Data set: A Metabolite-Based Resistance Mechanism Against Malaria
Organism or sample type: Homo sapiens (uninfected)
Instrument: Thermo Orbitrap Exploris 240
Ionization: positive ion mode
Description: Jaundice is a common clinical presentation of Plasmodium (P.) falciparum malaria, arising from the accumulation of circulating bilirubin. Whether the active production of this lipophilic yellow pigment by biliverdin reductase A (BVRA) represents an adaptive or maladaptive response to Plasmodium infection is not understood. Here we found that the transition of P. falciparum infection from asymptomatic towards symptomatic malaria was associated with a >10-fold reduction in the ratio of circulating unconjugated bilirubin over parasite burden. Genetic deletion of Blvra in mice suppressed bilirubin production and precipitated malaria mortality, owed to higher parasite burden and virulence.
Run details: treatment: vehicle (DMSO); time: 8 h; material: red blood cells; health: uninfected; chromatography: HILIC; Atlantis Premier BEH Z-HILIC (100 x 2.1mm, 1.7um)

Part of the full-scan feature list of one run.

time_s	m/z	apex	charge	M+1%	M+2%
875	893.4697	2.1e5	-	-	-
875	890.2927	1.8e5	-	-	-
875	846.6635	1.7e5	-	-	-
875	892.8785	1.7e5	-	-	-
875	896.7597	1.6e5	-	-	-
875	794.7361	1.6e5	-	-	-
875	892.2338	1.6e5	-	-	-
875	840.7211	1.6e5	-	-	-
875	797.5800	1.5e5	-	-	-
875	888.4664	1.4e5	-	-	-
875	890.0563	1.4e5	-	-	-
875	887.9976	1.4e5	-	-	-
875	888.8209	1.2e5	-	-	-
875	888.4098	1.1e5	-	-	-
875	688.5924	1.1e5	-	-	-
875	887.1723	9.3e4	-	-	-
875	759.6517	9.2e4	-	-	-
875	793.9974	9.2e4	-	-	-
875	839.4977	9.0e4	-	-	-
875	798.8928	7.6e4	-	-	-
875	888.9416	7.3e4	-	-	-
875	845.0536	7.1e4	-	-	-
875	756.7006	6.8e4	-	-	-
875	88.5737	6.7e4	-	-	-
875	98.9678	6.3e4	-	-	-
875	98.9744	6.1e4	-	-	-
876	798.2103	2.4e5	-	-	-
876	805.5813	1.9e5	-	-	-
876	891.9981	1.7e5	-	-	-
876	896.3486	1.6e5	-	-	-
876	894.2892	1.5e5	-	-	-
876	888.1741	1.4e5	-	-	-
876	893.5284	1.4e5	-	-	-
876	838.2749	1.3e5	-	-	-
876	795.9988	1.3e5	-	-	-
876	794.2063	1.2e5	-	-	-
876	847.0522	1.2e5	-	-	-
876	838.2196	1.1e5	-	-	-
876	795.4722	7.8e4	-	-	-
876	886.5821	7.4e4	-	-	-
877	799.9972	8.8e4	-	-	-
878	839.2767	1.0e5	-	-	-
878	858.3928	8.8e4	-	-	-
879	850.4485	1.7e5	-	-	-
880	796.2623	1.9e5	-	-	-
880	798.4739	6.8e4	-	-	-
881	838.5536	1.3e5	-	-	-
881	891.4115	1.2e5	-	-	-
881	805.6348	8.8e4	-	-	-
881	758.1498	8.5e4	-	-	-
881	837.8847	8.1e4	-	-	-
882	721.2395	3.0e5	-	-	-
882	795.5249	1.3e5	-	-	-
882	844.7739	9.8e4	-	-	-
882	795.0515	9.4e4	-	-	-
882	795.9456	7.3e4	-	-	-
883	839.7763	9.9e4	-	-	-
883	805.4233	8.6e4	-	-	-
883	805.4790	8.1e4	-	-	-
883	793.9442	8.0e4	-	-	-
883	887.2304	7.2e4	-	-	-
883	800.4718	6.2e4	-	-	-
884	843.8332	1.9e5	-	-	-
884	838.6654	1.7e5	-	-	-
884	896.4087	1.3e5	-	-	-
884	896.2912	1.1e5	-	-	-
884	797.7888	1.1e5	-	-	-
884	799.8915	1.1e5	-	-	-
884	723.2388	1.1e5	-	-	-
884	842.9432	9.0e4	-	-	-
884	688.5929	7.6e4	-	-	-
884	892.4082	7.4e4	-	-	-
884	850.5576	7.2e4	-	-	-
885	844.1623	1.2e5	-	-	-
886	800.0491	1.5e5	-	-	-
886	756.5001	1.4e5	-	-	-
886	756.6515	8.5e4	-	-	-
886	802.5232	8.2e4	-	-	-
886	840.0540	7.3e4	-	-	-
887	843.4993	2.2e5	-	-	-
887	759.2005	1.7e5	-	-	-
887	893.5846	1.2e5	1	59	-
887	800.3132	9.8e4	-	-	-
887	798.6319	9.6e4	-	-	-
887	896.8205	8.6e4	-	-	-
888	431.1016	5.6e5	1	11	-
888	839.1101	2.0e5	1	68	-
888	850.5029	1.7e5	-	-	-
888	844.0534	1.2e5	-	-	-
888	887.4078	9.2e4	-	-	-
888	793.3124	7.8e4	-	-	-
888	449.0765	7.6e4	-	-	-
888	840.8332	6.3e4	-	-	-
888	758.0501	6.3e4	-	-	-
888	427.0944	5.0e5	1	12	-
888	756.5999	1.3e5	-	-	-
888	721.5260	1.2e5	-	-	-
888	800.1547	1.2e5	-	-	-
888	888.9968	1.1e5	-	-	-
888	842.8870	1.1e5	-	-	-
888	858.1696	8.9e4	-	-	-
888	453.0835	8.4e4	-	-	-
888	779.7006	8.2e4	-	-	-
888	813.2676	7.3e4	-	-	-
888	794.0519	6.8e4	-	-	-
888	896.9372	6.0e4	-	-	-
889	721.1917	3.1e5	-	-	-
889	721.3354	2.8e5	-	-	-
889	797.8429	1.3e5	1	77	-
889	758.5003	1.3e5	-	-	-
889	798.5259	1.2e5	-	-	-
889	839.3860	1.2e5	-	-	-
889	893.6449	1.1e5	-	-	-
889	886.4661	1.0e5	1	89	-
889	688.4555	1.0e5	-	-	-
889	890.0560	9.5e4	-	-	-
889	894.3474	7.9e4	-	-	-
889	848.9408	7.5e4	-	-	-
890	891.5871	1.7e5	-	-	-
890	757.6517	1.4e5	-	-	-
890	892.9381	1.4e5	-	-	-
890	888.0556	1.3e5	-	-	-
890	836.1623	1.3e5	-	-	-
890	759.1504	1.2e5	-	-	-
890	798.2619	1.1e5	-	-	-
890	765.3513	8.0e4	-	-	-
890	845.7194	6.7e4	-	-	-
890	352.2451	5.6e4	-	-	-
891	721.4778	1.8e5	-	-	-
891	796.0523	1.7e5	-	-	-
891	838.6085	1.5e5	-	-	-
891	813.0030	1.2e5	-	-	-
891	887.7603	9.5e4	-	-	-
891	887.9379	9.3e4	-	-	-
891	795.3144	8.0e4	-	-	-
891	889.4679	8.0e4	-	-	-
891	794.3137	7.3e4	-	-	-
891	779.7911	7.2e4	-	-	-
892	797.9474	2.4e5	-	-	-
892	891.9986	2.0e5	-	-	-
892	893.8762	1.6e5	-	-	-
892	797.7383	1.3e5	-	-	-
892	798.6851	9.3e4	-	-	-
892	888.8212	7.9e4	-	-	-
892	813.1094	7.6e4	-	-	-
892	887.8780	7.5e4	-	-	-
892	140.9954	5.6e4	-	-	-
893	798.4744	1.7e5	-	-	-
893	757.7019	1.4e5	-	-	-
893	850.5588	1.3e5	-	-	-
893	795.3682	1.0e5	-	-	-
893	74.0975	8.6e4	-	-	-
893	793.4161	8.5e4	-	-	-
893	848.8298	6.8e4	-	-	-
894	842.1656	2.2e5	2	74	-
894	843.2750	1.3e5	-	-	-
894	758.2497	1.1e5	-	-	-
894	797.6828	1.1e5	-	-	-
894	755.1989	1.1e5	-	-	-
894	760.1979	1.1e5	-	-	-
894	888.8796	8.7e4	-	-	-
894	885.5214	6.9e4	-	-	-
894	849.3879	6.6e4	-	-	-
895	840.2769	2.2e5	-	-	-
895	837.4432	1.5e5	2	57	-
895	721.0963	1.3e5	-	-	-
895	892.4104	1.2e5	-	-	-
895	796.5792	9.5e4	-	-	-
895	886.4095	8.6e4	-	-	-
895	803.3641	7.5e4	-	-	-
896	848.2741	7.1e4	-	-	-
897	756.5499	1.0e5	-	-	-
897	793.8924	9.4e4	-	-	-
897	887.1713	8.6e4	-	-	-
897	800.4185	8.5e4	-	-	-
898	794.4711	1.1e5	-	-	-
898	895.4666	9.3e4	-	-	-
898	886.9959	9.2e4	-	-	-
898	888.9984	9.0e4	-	-	-
898	794.9988	8.9e4	-	-	-
898	836.8860	7.3e4	-	-	-
899	894.2896	1.4e5	-	-	-
899	688.5928	1.2e5	-	-	-
899	837.5001	1.0e5	-	-	-
899	839.7216	8.5e4	-	-	-
899	720.5708	6.9e4	-	-	-
900	756.4496	1.3e5	-	-	-
900	891.4094	1.2e5	-	-	-
900	843.2190	1.2e5	-	-	-
900	886.1722	9.6e4	-	-	-
900	835.3330	7.3e4	-	-	-
900	885.7625	6.2e4	-	-	-
900	794.6297	1.6e5	1	56	-
900	893.7594	1.4e5	-	-	-
900	798.9456	1.2e5	-	-	-
900	839.2798	1.1e5	-	-	-
900	887.4656	1.1e5	-	-	-
900	795.5781	7.7e4	-	-	-
901	839.4982	1.7e5	-	-	-
901	844.8284	1.3e5	-	-	-
